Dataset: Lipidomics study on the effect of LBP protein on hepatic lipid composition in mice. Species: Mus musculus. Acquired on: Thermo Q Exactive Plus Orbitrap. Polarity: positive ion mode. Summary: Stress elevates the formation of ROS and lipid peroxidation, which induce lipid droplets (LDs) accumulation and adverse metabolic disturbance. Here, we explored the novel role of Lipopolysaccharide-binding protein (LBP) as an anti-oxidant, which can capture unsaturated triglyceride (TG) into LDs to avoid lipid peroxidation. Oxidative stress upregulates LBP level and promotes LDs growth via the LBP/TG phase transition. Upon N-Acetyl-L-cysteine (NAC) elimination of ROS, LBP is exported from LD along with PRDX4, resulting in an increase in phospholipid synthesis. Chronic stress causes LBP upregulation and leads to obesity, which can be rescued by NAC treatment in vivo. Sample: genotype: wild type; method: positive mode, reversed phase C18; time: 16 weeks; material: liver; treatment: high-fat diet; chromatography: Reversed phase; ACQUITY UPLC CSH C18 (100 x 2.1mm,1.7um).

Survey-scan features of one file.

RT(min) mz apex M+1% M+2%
20.06 647.462 7.6e4 - -
20.06 500.397 7.6e4 - -
20.08 550.220 1.0e5 - -
20.10 342.193 1.6e5 - -
20.10 887.688 1.1e5 - -
20.10 820.743 8.8e4 - -
20.10 380.339 8.5e4 - -
20.13 401.344 1.2e5 - -
20.13 483.370 9.1e4 - -
20.13 246.244 8.5e4 - -
20.13 225.113 7.8e4 - -
20.13 223.065 7.6e4 - -
20.13 300.203 7.0e4 - -
20.13 945.747 6.2e4 - -
20.15 255.197 1.0e5 - -
20.15 571.464 1.0e5 - -
20.15 479.395 9.9e4 - -
20.15 436.344 9.0e4 - -
20.15 381.219 8.5e4 - -
20.15 243.197 5.9e4 - -
20.17 399.349 9.5e4 - -
20.17 993.966 9.4e4 - -
20.17 399.327 9.3e4 - -
20.17 233.155 9.3e4 - -
20.17 239.129 9.0e4 - -
20.17 954.837 8.7e4 - -
20.17 913.704 7.9e4 - -
20.19 227.165 8.1e4 - -
20.19 953.924 8.0e4 - -
20.19 803.705 7.8e4 - -
20.19 300.218 6.4e4 - -
20.22 865.803 5.8e5 - -
20.22 827.715 2.2e5 - -
20.22 565.914 1.1e5 - -
20.22 869.761 8.3e4 - -
20.22 370.297 7.6e4 - -
20.22 214.443 6.2e4 - -
20.24 243.020 3.3e5 - -
20.24 909.792 8.4e4 80 -
20.24 953.777 8.4e4 - -
20.24 378.980 7.6e4 - -
20.24 374.328 7.6e4 - -
20.24 294.216 6.8e4 - -
20.26 393.102 1.6e5 - -
20.26 420.991 1.2e5 - -
20.26 439.215 7.7e4 - -
20.26 926.753 7.5e4 - -
20.26 422.173 6.6e4 - -
20.28 802.701 2.6e5 - -
20.28 464.846 9.9e4 - -
20.28 951.764 8.9e4 - -
20.28 428.921 7.5e4 - -
20.30 210.081 2.1e5 - -
20.30 532.834 1.0e5 - -
20.30 483.411 1.0e5 - -
20.30 306.975 9.0e4 - -
20.30 600.524 7.0e4 - -
20.30 220.040 6.4e4 - -
20.33 893.834 8.4e5 - -
20.33 919.849 4.4e5 - -
20.33 891.817 3.4e5 - -
20.33 476.309 2.5e5 - -
20.33 388.256 2.2e5 - -
20.33 432.282 2.1e5 - -
20.33 214.254 1.2e5 - -
20.33 232.063 1.1e5 - -
20.33 658.515 1.1e5 - -
20.33 485.362 1.1e5 - -
20.33 356.290 9.5e4 - -
20.33 305.159 9.1e4 - -
20.35 277.912 4.4e5 - -
20.35 520.336 2.5e5 - -
20.35 564.362 2.1e5 - -
20.35 228.270 1.9e5 - -
20.35 413.268 1.9e5 - -
20.35 608.389 1.6e5 - -
20.35 261.132 1.4e5 - -
20.35 702.541 1.2e5 - -
20.35 652.416 1.2e5 - -
20.35 352.248 7.3e4 - -
20.35 302.144 6.6e4 - -
20.37 899.751 8.1e5 59 -
20.37 871.720 5.2e5 59 -
20.37 205.070 7.2e4 - -
20.37 221.118 7.2e4 - -
20.37 698.260 5.6e4 - -
20.39 845.704 7.6e5 59 23
20.39 901.765 6.8e5 57 24
20.39 267.963 1.2e5 - -
20.39 310.010 1.2e5 - -
20.39 927.783 9.5e4 - -
20.39 403.858 7.5e4 - -
20.39 817.674 6.4e4 - -
20.42 345.899 4.6e5 15 -
20.42 312.890 1.7e5 - -
20.42 314.887 9.9e4 - -
20.42 609.394 7.2e4 - -
20.42 281.906 6.3e4 - -
20.42 223.065 5.1e4 - -
20.42 369.301 5.0e4 - -
20.44 295.958 4.0e5 - -
20.44 433.095 1.2e5 - -
20.44 308.860 1.1e5 - -
20.44 316.886 8.8e4 - -
20.44 458.833 7.0e4 - -
20.44 681.498 5.2e4 - -
20.46 216.924 3.4e5 - -
20.46 363.946 1.3e5 - -
20.46 218.921 1.1e5 - -
20.46 448.866 8.4e4 - -
20.46 431.934 8.2e4 - -
20.46 380.878 7.5e4 - -
20.46 659.487 5.2e4 - -
20.46 462.828 4.9e4 - -
20.49 243.943 6.9e4 - -
20.49 445.986 5.1e4 - -
20.49 450.863 4.6e4 - -
20.51 696.443 8.8e4 - -
20.51 740.469 6.3e4 - -
20.53 874.792 7.1e5 61 -
20.53 413.887 3.3e5 14 -
20.53 902.821 3.1e5 64 -
20.53 420.888 2.4e5 - -
20.53 352.899 1.6e5 - -
20.53 877.734 6.8e4 - -
20.53 490.873 6.8e4 - -
20.53 512.823 6.2e4 - -
20.53 385.892 6.1e4 - -
20.56 488.876 2.1e5 - -
20.56 270.979 7.7e4 - -
20.56 516.854 5.4e4 - -
20.56 821.815 5.1e4 - -
20.56 411.870 4.8e4 - -
20.58 692.840 1.1e5 - -
20.58 392.996 9.4e4 - -
20.58 422.885 7.3e4 - -
20.60 232.117 3.0e5 13 -
20.60 294.941 2.6e5 - -
20.60 481.876 2.2e5 - -
20.60 549.863 2.1e5 - -
20.60 301.142 2.0e5 - -
20.60 556.864 1.6e5 - -
20.60 624.853 1.2e5 - -
20.60 617.852 9.0e4 - -
20.60 828.817 7.8e4 - -
20.60 447.907 6.6e4 - -
20.60 896.805 4.9e4 - -
20.60 354.896 4.9e4 - -
20.60 521.869 4.7e4 - -
20.63 566.892 7.3e5 7 -
20.63 634.881 5.3e5 9 -
20.63 770.856 3.1e5 - -
20.63 838.845 2.5e5 - -
20.63 242.927 2.3e5 - -
20.63 628.863 1.7e5 - -
20.63 906.834 1.6e5 - -
20.63 317.904 1.5e5 - -
20.63 504.862 1.5e5 - -
20.63 608.882 1.4e5 - -
20.63 589.857 1.4e5 - -
20.63 540.893 1.4e5 - -
20.63 476.909 1.3e5 - -
20.63 514.878 1.3e5 - -
20.63 685.840 1.1e5 - -
20.63 472.905 1.0e5 - -
20.63 453.880 1.0e5 - -
20.63 974.821 9.9e4 - -
20.63 582.866 9.7e4 - -
20.63 760.828 8.7e4 - -
20.63 364.123 8.1e4 - -
20.63 786.831 7.5e4 - -
20.63 650.855 7.5e4 - -
20.63 708.825 7.2e4 - -
20.63 680.874 7.0e4 - -
20.63 602.863 6.8e4 - -
20.63 626.850 4.9e4 - -
20.63 310.915 4.8e4 - -
20.65 702.869 4.7e5 12 -
20.65 368.885 2.2e5 - -
20.65 560.875 2.2e5 - -
20.65 446.890 2.1e5 - -
20.65 576.848 2.1e5 - -
20.65 436.873 1.6e5 - -
20.65 696.851 1.3e5 - -
20.65 712.824 1.3e5 - -
20.65 378.902 1.2e5 - -
20.65 544.897 1.1e5 - -
20.65 780.812 1.0e5 - -
20.65 640.838 9.8e4 - -
20.65 550.846 8.8e4 - -
20.65 753.827 8.3e4 - -
20.65 832.828 8.2e4 - -
20.65 612.886 7.8e4 - -
20.65 848.801 7.6e4 - -
20.65 718.843 7.6e4 - -
20.65 776.811 7.3e4 - -
20.65 1042.809 6.3e4 - -
20.65 748.861 6.1e4 - -
20.65 303.900 5.6e4 - -
20.65 844.799 5.5e4 - -
20.65 754.812 5.4e4 - -
20.65 916.790 5.2e4 - -
20.67 482.860 7.1e4 - -
20.67 363.932 6.7e4 - -
20.67 738.838 4.8e4 - -
20.70 492.887 3.0e5 - -
20.70 508.860 2.7e5 - -
20.70 300.897 2.1e5 - -
20.70 408.922 1.7e5 - -
20.70 340.934 1.4e5 - -
20.70 232.909 1.3e5 - -
20.70 572.850 1.1e5 - -
20.70 764.839 1.0e5 - -
20.70 670.851 6.1e4 - -
20.72 855.746 7.8e5 51 -
20.72 900.807 7.6e5 63 -
20.72 829.731 6.7e5 54 -
20.72 907.777 6.6e5 - -
20.72 873.735 6.2e5 57 -
20.72 853.733 5.7e5 54 -
20.72 885.793 5.5e5 52 -
20.72 877.734 4.9e5 - -
20.72 905.763 4.6e5 63 -
20.72 871.720 4.4e5 59 -
20.72 424.899 4.2e5 - -
20.72 845.705 3.8e5 57 -
20.72 923.750 3.7e5 - -
20.72 440.872 3.7e5 13 16
20.72 869.704 3.4e5 - -
20.72 909.792 3.3e5 - -
20.72 272.946 2.5e5 - -
20.72 901.765 2.4e5 - -
20.72 922.740 2.0e5 - -
20.72 644.837 1.5e5 - -
20.72 638.576 9.0e4 - -
20.74 848.774 8.2e5 62 -
20.74 872.776 7.0e5 - -
20.74 898.791 4.0e5 56 -
20.74 846.760 3.6e5 - -
20.74 922.792 2.4e5 - -
20.74 890.785 1.7e5 - -
20.74 896.776 1.6e5 - -
20.74 570.831 7.7e4 - -
20.74 544.832 6.9e4 - -
20.74 414.871 6.2e4 - -
20.74 618.836 6.2e4 - -
20.74 514.817 5.3e4 - -
20.77 372.884 2.4e5 - -
20.77 534.876 6.6e4 - -
20.77 638.819 5.0e4 - -
20.79 356.911 3.2e5 - -
20.79 446.829 7.6e4 - -
20.79 236.908 5.9e4 - -
20.79 686.823 5.7e4 - -
20.81 304.896 5.2e5 - -
20.84 498.846 5.8e4 - -
20.84 622.846 5.0e4 - -
20.84 450.828 4.7e4 - -
20.86 430.856 7.8e4 - -
20.89 378.841 7.3e4 - -
20.89 476.844 5.0e4 - -
20.91 502.843 7.5e4 - -
20.93 310.853 7.9e4 - -
20.93 554.856 5.6e4 - -
20.93 470.893 5.0e4 - -
20.98 760.590 3.9e5 - -
20.98 786.606 2.4e5 42 -
20.98 351.856 5.9e4 - -
21.00 879.747 8.4e5 57 -
21.00 852.806 7.6e5 59 20
21.00 902.822 7.3e5 64 -
21.00 897.736 6.8e5 55 -
21.00 904.837 6.4e5 50 28
21.00 895.720 5.6e5 62 -
21.00 850.791 5.4e5 60 -
21.00 824.776 4.9e5 61 -
21.00 900.807 4.4e5 62 -
21.00 848.776 4.4e5 62 -
21.00 872.776 4.4e5 51 -
21.00 857.762 4.2e5 53 18
21.00 829.731 3.3e5 56 -
21.00 855.746 3.2e5 64 -
21.00 877.735 2.8e5 58 -
21.00 853.732 2.7e5 53 -
21.00 806.575 2.7e5 46 -
21.00 873.735 2.6e5 60 -
21.00 907.778 2.5e5 50 -
21.00 845.706 2.0e5 47 -
21.00 898.791 2.0e5 53 -
21.00 869.704 2.0e5 46 -
21.00 905.764 1.9e5 57 -
21.00 846.759 1.9e5 - -
21.00 871.720 1.8e5 - -
21.00 893.704 1.5e5 - -
21.00 921.736 1.5e5 - -
21.00 923.751 1.4e5 67 -
21.00 903.747 1.4e5 - -
21.00 930.853 1.3e5 - -
21.00 928.838 1.2e5 - -
21.00 851.718 1.1e5 - -
21.00 924.806 1.1e5 - -
21.00 926.821 1.1e5 - -
21.00 932.868 9.8e4 - -
21.00 922.791 8.7e4 - -
21.00 306.896 8.5e4 - -
21.00 867.689 8.0e4 - -
21.00 834.606 6.5e4 - -
21.00 768.559 5.2e4 - -
21.00 734.575 5.1e4 - -
21.02 880.837 4.2e5 58 -
21.02 885.793 1.9e5 60 -
21.02 901.767 8.6e4 - -
21.05 758.575 4.6e5 42 -
21.05 782.575 3.6e5 - -
21.05 810.606 2.0e5 56 29
21.05 761.594 1.9e5 33 -
21.05 784.589 1.4e5 - -
21.05 808.589 1.2e5 39 -
21.05 496.343 6.0e4 - -
21.05 283.868 5.5e4 - -
21.12 783.578 1.5e5 - -
21.12 904.596 5.5e4 - -
21.94 758.574 2.7e5 - -
21.94 760.589 2.1e5 - -
21.94 782.574 1.8e5 - -
22.29 420.321 5.2e4 - -
22.39 876.806 4.7e5 51 30
22.39 874.791 4.0e5 60 -
22.39 897.735 2.1e5 - -
22.39 895.719 2.1e5 - -
22.39 902.822 2.0e5 80 -
22.39 879.747 1.9e5 63 -
22.39 513.846 1.9e5 - -
22.39 904.838 1.8e5 65 -
22.39 848.775 1.5e5 - -
22.39 494.814 1.2e5 - -
22.39 850.790 1.1e5 52 -
22.39 872.776 9.7e4 - -
22.39 901.809 9.3e4 - -
22.39 573.904 7.8e4 - -
22.39 907.777 5.1e4 - -
22.39 520.337 4.8e4 - -
22.55 876.806 3.9e5 56 -
22.55 874.791 2.9e5 60 -
22.55 881.761 2.0e5 54 29
22.55 879.746 1.7e5 - -
22.55 902.822 1.6e5 75 -
22.55 904.836 1.5e5 - -
22.55 848.775 1.3e5 50 -
22.55 895.718 1.1e5 - -
22.55 900.807 9.4e4 76 -
22.55 898.738 7.0e4 - -
22.55 638.576 6.2e4 - -
22.55 853.730 6.0e4 - -
22.55 907.778 5.5e4 - -
22.71 758.574 5.9e5 - -
22.71 760.589 5.1e5 - -
22.71 782.574 3.3e5 - -
22.71 786.605 2.3e5 - -
22.74 295.958 1.0e5 - -
22.74 896.723 6.6e4 - -
23.73 513.845 2.4e5 - -
23.73 494.814 1.3e5 - -
